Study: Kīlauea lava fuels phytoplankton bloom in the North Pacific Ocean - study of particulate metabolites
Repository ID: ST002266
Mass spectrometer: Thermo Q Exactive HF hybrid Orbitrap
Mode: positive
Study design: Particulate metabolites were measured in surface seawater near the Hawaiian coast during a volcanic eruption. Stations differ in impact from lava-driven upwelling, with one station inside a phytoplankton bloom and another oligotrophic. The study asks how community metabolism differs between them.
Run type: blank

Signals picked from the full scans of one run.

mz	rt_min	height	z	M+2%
224.865	0.68	1.0e6	-	-
340.782	0.68	9.9e5	-	-
742.545	0.68	9.8e5	-	-
620.593	0.68	9.4e5	-	-
802.500	0.68	9.3e5	-	-
686.583	0.68	9.2e5	-	-
800.503	0.68	8.9e5	-	-
458.697	0.68	8.4e5	-	-
400.738	0.68	8.4e5	-	-
514.658	0.68	8.3e5	-	-
682.589	0.68	8.2e5	-	-
396.744	0.68	8.2e5	-	-
328.802	0.68	8.1e5	-	-
744.541	0.68	8.0e5	-	-
282.823	0.68	7.9e5	-	-
338.785	0.68	7.7e5	-	-
280.826	0.68	7.4e5	-	-
574.614	0.68	7.3e5	-	-
504.675	0.68	7.1e5	-	-
740.548	0.68	6.9e5	-	-
216.923	0.69	2.2e7	-	-
218.920	0.69	7.2e6	-	-
90.977	0.69	6.0e6	-	-
392.795	0.69	5.5e6	-	-
226.951	0.69	5.4e6	-	-
217.068	0.69	5.0e6	1	-
332.840	0.69	4.4e6	-	-
390.798	0.69	4.3e6	-	-
274.881	0.69	4.3e6	-	-
334.837	0.69	4.2e6	-	-
450.754	0.69	4.0e6	-	-
158.964	0.69	3.6e6	-	-
342.869	0.69	2.9e6	-	-
276.878	0.69	2.9e6	-	-
508.713	0.69	2.9e6	-	-
400.827	0.69	2.8e6	-	-
402.824	0.69	2.6e6	-	-
394.793	0.69	2.5e6	-	-
460.783	0.69	2.4e6	-	-
448.757	0.69	2.4e6	-	-
452.751	0.69	2.3e6	-	-
566.672	0.69	2.3e6	-	-
510.710	0.69	2.2e6	-	-
568.669	0.69	2.1e6	-	-
518.742	0.69	2.0e6	-	-
458.786	0.69	1.8e6	-	-
344.866	0.69	1.6e6	-	-
506.716	0.69	1.5e6	-	-
232.897	0.69	1.3e6	-	-
336.834	0.69	1.3e6	-	-
157.170	0.69	1.2e6	-	-
570.666	0.69	1.1e6	-	-
564.675	0.69	1.0e6	-	-
512.707	0.69	1.0e6	-	-
262.916	0.69	7.9e5	-	-
454.748	0.69	7.4e5	-	-
252.887	0.69	7.2e5	-	-
408.770	0.69	7.1e5	-	-
205.068	0.69	3.8e6	-	-
203.053	0.69	1.0e6	-	-
140.068	0.69	8.7e5	-	-
120.102	0.69	8.4e5	-	-
377.146	0.70	8.9e6	-	-
122.072	0.70	1.3e6	-	-
122.081	0.70	7.1e5	-	-
148.061	0.70	6.9e5	-	-
104.107	0.70	7.3e7	1	-
150.113	0.70	1.4e7	1	-
269.125	0.70	5.6e6	1	-
107.967	0.70	1.9e6	-	-
281.843	0.70	1.6e6	-	-
435.105	0.70	1.6e6	-	-
283.840	0.70	1.5e6	-	-
341.799	0.70	1.3e6	-	-
399.757	0.70	1.2e6	-	-
376.142	0.70	1.2e6	-	-
339.801	0.70	1.0e6	-	-
457.716	0.70	9.7e5	-	-
223.884	0.70	8.6e5	-	-
459.713	0.70	8.1e5	-	-
338.796	0.70	7.6e5	-	-
397.760	0.70	7.2e5	-	-
401.754	0.70	7.1e5	-	-
515.675	0.70	7.0e5	-	-
123.115	0.71	7.9e6	1	-
164.128	0.71	3.5e6	1	-
135.048	0.71	2.4e6	-	-
222.879	0.71	1.8e6	-	-
122.109	0.71	1.8e6	-	-
116.071	0.71	1.7e6	-	-
135.066	0.71	1.3e6	-	-
132.102	0.71	8.7e5	-	-
340.793	0.71	6.8e5	-	-
118.087	0.71	2.8e7	1	-
162.113	0.71	4.1e6	1	-
102.092	0.71	1.2e6	-	-
280.838	0.71	1.2e6	-	-
282.835	0.71	7.1e5	-	-
164.921	0.72	6.9e6	-	-
126.137	0.74	8.9e6	1	-
183.162	0.74	1.1e6	-	-
142.939	0.75	2.1e6	-	-
124.041	0.75	9.1e5	-	-
139.143	0.75	1.1e6	-	-
118.123	0.76	1.8e6	1	-
353.056	0.76	1.1e7	1	1
375.038	0.76	5.0e6	1	1
397.020	0.76	2.1e6	1	-
127.073	0.76	2.1e6	-	-
138.055	0.77	6.2e6	1	-
191.054	0.78	9.4e5	-	-
151.062	0.81	9.0e6	1	4
169.072	0.81	3.4e6	1	-
369.051	0.81	1.4e6	1	-
129.052	0.81	1.2e6	1	-
153.077	0.81	7.2e5	-	-
130.050	0.83	1.6e6	1	-
168.096	0.85	7.5e5	1	-
118.065	0.87	2.7e6	-	-
212.074	0.87	9.1e5	-	-
146.092	0.87	7.7e5	-	-
141.000	0.87	1.5e6	-	-
158.961	0.87	1.4e6	-	-
189.073	0.87	6.9e5	1	-
153.074	0.88	4.0e7	1	-
171.084	0.88	3.3e7	1	1
154.077	0.88	3.4e6	1	-
172.088	0.88	2.9e6	1	-
125.079	0.88	1.0e6	-	-
133.099	0.88	6.0e6	1	-
95.050	0.88	3.7e6	1	-
231.116	0.88	8.4e5	1	5
214.090	0.89	4.4e7	1	5
97.077	0.89	4.6e6	1	-
132.102	0.89	3.2e6	1	11
158.027	0.89	2.4e6	-	-
124.040	0.89	1.9e6	-	-
139.050	0.89	2.3e7	1	1
130.050	0.89	6.2e6	1	-
101.108	0.89	5.0e6	1	-
158.154	0.89	1.5e6	-	-
121.040	0.89	1.1e6	-	-
136.062	0.90	5.9e6	1	-
229.155	0.90	1.4e6	1	-
202.180	0.90	9.0e5	1	-
259.148	0.90	7.2e5	1	-
202.033	0.90	2.2e6	1	-
283.058	0.90	1.2e6	-	-
243.059	0.90	7.3e5	-	-
173.078	0.91	1.2e7	1	1
151.097	0.91	7.0e6	1	-
196.154	0.91	3.1e6	1	-
152.057	0.91	2.3e6	1	-
168.123	0.91	2.2e6	1	-
149.023	0.93	9.0e5	-	-
233.100	0.94	2.0e6	1	-
123.056	0.94	1.4e6	1	-
218.975	0.95	6.7e5	1	6
172.956	0.96	9.3e5	-	-
98.512	0.97	1.3e6	-	-
131.974	0.97	1.0e6	-	-
182.081	0.97	9.7e5	1	-
121.040	1.01	1.3e7	1	-
139.050	1.01	7.9e6	1	-
93.045	1.01	6.8e5	-	-
158.003	1.02	1.0e6	-	-
273.089	1.02	9.7e5	1	-
113.964	1.04	3.2e6	1	-
195.123	1.06	1.4e7	1	1
217.105	1.06	7.6e6	1	1
240.181	1.06	3.3e6	1	-
182.985	1.06	1.8e6	-	-
212.149	1.06	1.2e6	1	-
146.154	1.06	3.6e6	1	-
171.993	1.06	7.5e5	-	-
231.084	1.08	8.9e5	1	-
144.138	1.09	2.3e6	1	-
128.131	1.11	1.2e6	1	-
174.137	1.12	3.0e6	1	-
128.131	1.12	1.6e6	1	-
206.139	1.13	1.3e6	1	-
120.081	1.13	1.0e6	1	-
166.086	1.13	1.2e6	1	-
135.102	1.21	9.7e5	1	-
120.024	1.23	1.4e6	-	-
159.969	1.23	6.7e5	-	-
194.118	1.28	2.3e6	1	-
120.024	1.30	1.3e6	-	-
239.149	1.31	8.4e6	1	1
256.176	1.31	3.1e6	1	1
284.207	1.31	2.1e6	1	-
261.131	1.31	1.2e6	1	-
100.076	1.31	1.9e6	1	-
120.024	1.43	1.3e6	-	-
181.127	1.52	6.8e5	1	-
114.092	1.62	2.9e6	1	-
300.202	1.63	5.6e6	1	1
283.175	1.63	3.1e6	1	1
328.233	1.63	9.8e5	1	-
120.024	1.63	1.3e6	-	-
